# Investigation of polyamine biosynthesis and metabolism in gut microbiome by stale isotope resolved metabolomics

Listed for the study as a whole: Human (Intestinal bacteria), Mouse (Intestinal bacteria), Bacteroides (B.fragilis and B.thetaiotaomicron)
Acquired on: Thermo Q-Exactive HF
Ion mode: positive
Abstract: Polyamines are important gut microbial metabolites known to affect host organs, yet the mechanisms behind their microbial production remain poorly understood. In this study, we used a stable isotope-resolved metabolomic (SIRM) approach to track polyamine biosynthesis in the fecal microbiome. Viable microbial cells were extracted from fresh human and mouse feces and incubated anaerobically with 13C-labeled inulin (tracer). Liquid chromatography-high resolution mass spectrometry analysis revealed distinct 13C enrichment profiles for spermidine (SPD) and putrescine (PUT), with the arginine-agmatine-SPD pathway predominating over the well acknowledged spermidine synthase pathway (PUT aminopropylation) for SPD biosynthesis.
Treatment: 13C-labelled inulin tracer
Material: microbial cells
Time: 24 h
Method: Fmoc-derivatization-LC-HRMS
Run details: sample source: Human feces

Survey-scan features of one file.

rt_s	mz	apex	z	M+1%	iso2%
1166	127.1118	6.8e5	-	-	-
1166	115.1119	1.1e6	-	-	-
1166	116.0527	1.8e6	1	3	-
1166	101.0964	1.6e6	-	-	-
1166	87.0809	7.7e5	-	-	-
1167	135.1167	1.2e6	-	-	-
1167	149.0447	6.2e5	-	-	-
1167	139.1116	1.4e6	-	-	-
1167	113.9638	1.0e6	1	2	-
1168	121.1012	8.0e5	-	-	-
1168	101.0964	1.5e6	-	-	-
1169	120.0237	1.4e6	-	-	-
1169	143.0394	7.5e5	-	-	-
1169	301.0579	5.9e5	-	-	-
1169	91.0394	1.8e6	-	-	-
1169	81.0704	2.1e6	-	-	-
1169	85.0653	9.7e5	-	-	-
1170	135.1167	1.1e6	-	-	-
1171	127.1118	7.0e5	-	-	-
1171	130.0079	1.2e6	-	-	-
1171	130.9666	4.9e5	-	-	-
1171	101.0964	1.6e6	-	-	-
1171	128.9510	1.2e6	-	-	-
1171	137.0596	5.8e5	-	-	-
1172	91.0394	1.7e6	-	-	-
1172	102.0916	6.1e5	-	-	-
1173	135.1167	1.4e6	-	-	-
1173	149.0447	6.1e5	-	-	-
1173	79.0548	1.9e6	-	-	-
1173	91.0394	1.8e6	-	-	-
1173	87.0809	7.5e5	-	-	-
1174	120.0236	1.3e6	1	16	-
1174	102.1280	1.2e6	-	-	-
1174	113.9638	1.1e6	-	-	-
1174	98.5124	8.7e5	-	-	-
1174	143.0394	6.9e5	-	-	-
1174	81.0704	2.3e6	-	-	-
1174	80.0500	9.7e5	-	-	-
1175	101.0964	1.6e6	-	-	-
1175	149.0447	5.8e5	-	-	-
1176	143.1429	8.0e5	-	-	-
1176	87.0809	8.5e5	-	-	-
1176	136.0214	1.6e6	-	-	-
1176	135.1167	1.3e6	-	-	-
1177	120.0236	1.4e6	-	-	-
1177	115.1119	1.2e6	-	-	-
1177	149.0447	6.2e5	-	-	-
1177	87.0445	5.7e5	-	-	-
1177	118.0863	4.9e5	-	-	-
1177	88.0761	4.7e5	-	-	-
1177	130.9663	9.0e5	-	-	-
1177	113.0962	5.6e5	-	-	-
1178	121.1012	8.3e5	-	-	-
1178	81.0704	2.3e6	-	-	-
1178	120.0237	1.3e6	-	-	-
1179	130.0080	1.2e6	-	-	-
1179	79.0548	1.9e6	-	-	-
1179	135.1167	1.3e6	-	-	-
1179	143.1429	7.8e5	-	-	-
1179	91.0394	2.0e6	-	-	-
1179	87.0809	7.9e5	-	-	-
1180	102.1280	1.1e6	-	-	-
1180	149.0447	5.6e5	-	-	-
1181	129.1274	8.6e5	-	-	-
1181	121.1013	8.3e5	-	-	-
1181	81.0704	2.3e6	-	-	-
1181	101.0964	1.7e6	-	-	-
1181	139.1116	1.4e6	-	-	-
1182	80.0500	9.6e5	-	-	-
1182	79.0548	1.8e6	-	-	-
1183	102.1280	1.1e6	-	-	-
1183	80.0501	9.1e5	-	-	-
1184	136.0214	1.7e6	-	-	-
1184	149.0447	6.5e5	-	-	-
1185	91.0394	2.0e6	-	-	-
1185	79.0548	1.9e6	-	-	-
1185	101.0964	1.6e6	-	-	-
1185	139.1116	1.4e6	-	-	-
1185	87.0809	8.0e5	-	-	-
1186	149.0447	5.7e5	-	-	-
1186	98.5124	5.5e5	-	-	-
1187	121.1012	8.2e5	-	-	-
1187	149.0447	5.9e5	-	-	-
1187	118.0864	5.2e5	-	-	-
1189	80.0500	9.4e5	-	-	-
1189	149.9773	6.1e5	-	-	-
1189	136.0214	1.6e6	-	-	-
1189	130.9663	7.7e5	1	6	-
1190	181.0645	9.0e5	-	-	-
1190	118.0863	5.3e5	-	-	-
1190	79.0548	2.1e6	-	-	-
1191	116.0528	1.7e6	1	4	-
1191	81.0704	2.2e6	-	-	-
1191	127.1118	7.3e5	-	-	-
1192	89.0602	3.0e6	-	-	-
1192	102.1280	1.2e6	-	-	-
1192	130.0080	1.1e6	-	-	-
1192	80.0500	9.2e5	-	-	-
1192	87.0809	8.0e5	-	-	-
1192	224.0625	7.9e5	-	-	-
1193	136.0214	1.6e6	-	-	-
1193	149.0447	5.7e5	-	-	-
1194	80.0500	9.9e5	-	-	-
1194	114.0915	2.5e6	-	-	-
1194	120.0237	1.5e6	-	-	-
1194	102.1280	1.2e6	-	-	-
1194	113.9638	8.4e5	-	-	-
1194	130.9663	8.3e5	-	-	-
1194	143.0394	7.3e5	-	-	-
1194	98.5124	7.3e5	-	-	-
1194	102.0916	6.4e5	-	-	-
1194	102.0133	5.7e5	-	-	-
1195	101.0964	1.5e6	-	-	-
1195	113.0963	5.3e5	-	-	-
1195	79.0548	1.8e6	-	-	-
1195	121.1012	7.6e5	-	-	-
1196	149.0447	5.9e5	-	-	-
1197	81.0704	2.2e6	-	-	-
1197	139.1116	1.4e6	-	-	-
1197	87.0809	7.8e5	-	-	-
1197	83.0860	7.7e5	-	-	-
1197	135.1167	1.3e6	-	-	-
1197	121.1012	8.5e5	-	-	-
1198	101.0964	1.5e6	-	-	-
1198	128.9508	1.3e6	-	-	-
1198	129.1274	8.7e5	-	-	-
1198	143.1429	8.1e5	-	-	-
1198	100.0841	5.6e5	-	-	-
1199	130.0080	1.2e6	1	6	-
1199	149.0447	6.1e5	-	-	-
1199	150.0265	8.7e5	-	-	-
1199	299.0785	6.0e5	-	-	-
1199	111.1170	5.6e5	-	-	-
1199	137.0596	5.4e5	-	-	-
1199	97.1015	6.6e5	-	-	-
1200	79.0548	1.9e6	-	-	-
1200	91.0394	1.9e6	-	-	-
1200	116.0527	1.7e6	-	-	-
1200	136.0214	1.5e6	-	-	-
1200	120.0237	9.9e5	-	-	-
1200	89.0602	2.7e6	-	-	-
1200	135.1167	1.2e6	-	-	-
1200	85.0653	9.2e5	-	-	-
1200	149.0447	5.7e5	1	4	-
1200	123.1169	4.8e5	-	-	-
1203	99.5126	1.4e6	-	-	-
1203	131.1623	6.2e5	-	-	-
1203	135.1167	6.1e5	-	-	-
1203	115.9642	1.5e6	1	2	37
1208	158.9612	1.1e6	1	3	-
1208	116.0528	7.0e5	-	-	-
1208	115.1119	5.0e5	-	-	-
1213	297.0822	2.9e6	-	-	-
1213	115.9643	2.5e6	-	-	-
1213	158.0027	2.4e6	1	5	-
1213	128.9509	2.4e6	1	2	-
1213	299.0614	2.1e6	-	-	-
1213	131.1623	1.7e6	1	4	-
1213	371.1008	1.4e6	1	27	16
1213	117.9596	1.0e6	-	-	-
1213	135.1167	9.7e5	1	12	-
1213	153.1272	9.6e5	1	12	-
1213	171.1490	9.5e5	1	9	3
1213	279.1588	8.9e5	1	16	-
1213	114.0915	8.5e5	1	7	-
1213	114.9564	8.1e5	-	-	-
1213	121.1013	7.7e5	1	9	-
1213	184.9854	7.2e5	1	5	42
1213	161.9694	7.0e5	1	3	35
1213	136.0214	5.8e5	1	9	4
1213	281.0507	5.7e5	-	-	-
1213	140.9511	5.6e5	-	-	-
1213	106.9923	5.4e5	-	-	-
1213	298.0813	5.1e5	-	-	-
1213	224.0627	5.0e5	1	7	-
1213	130.9663	4.9e5	-	-	-
1213	137.1324	4.8e5	1	12	-
1226	106.9922	5.5e5	-	-	-
1226	115.9643	2.0e6	1	2	43
1226	131.1623	1.1e6	-	-	-
1228	121.1013	1.4e6	-	-	-
1228	114.0915	1.2e6	-	-	-
1228	129.1274	8.0e5	-	-	-
1229	116.0528	1.5e6	1	6	-
1229	115.1119	1.0e6	1	8	-
1229	143.9589	7.0e5	-	-	-
1229	93.0703	6.7e5	-	-	-
1229	176.9718	6.6e5	-	-	-
1229	143.1430	5.9e5	-	-	-
1229	214.0894	5.8e5	-	-	-
1230	115.9643	1.2e6	-	-	-
1231	281.0508	1.1e6	-	-	-
1231	89.0602	2.9e6	1	5	-
1231	153.1273	1.8e6	1	11	-
1231	116.0528	1.5e6	1	6	4
1231	101.0964	1.4e6	1	7	-
1231	130.0079	1.1e6	1	4	-
1231	115.1119	9.3e5	1	10	-
1231	107.0858	8.9e5	-	-	-
1231	136.0215	8.9e5	-	-	-
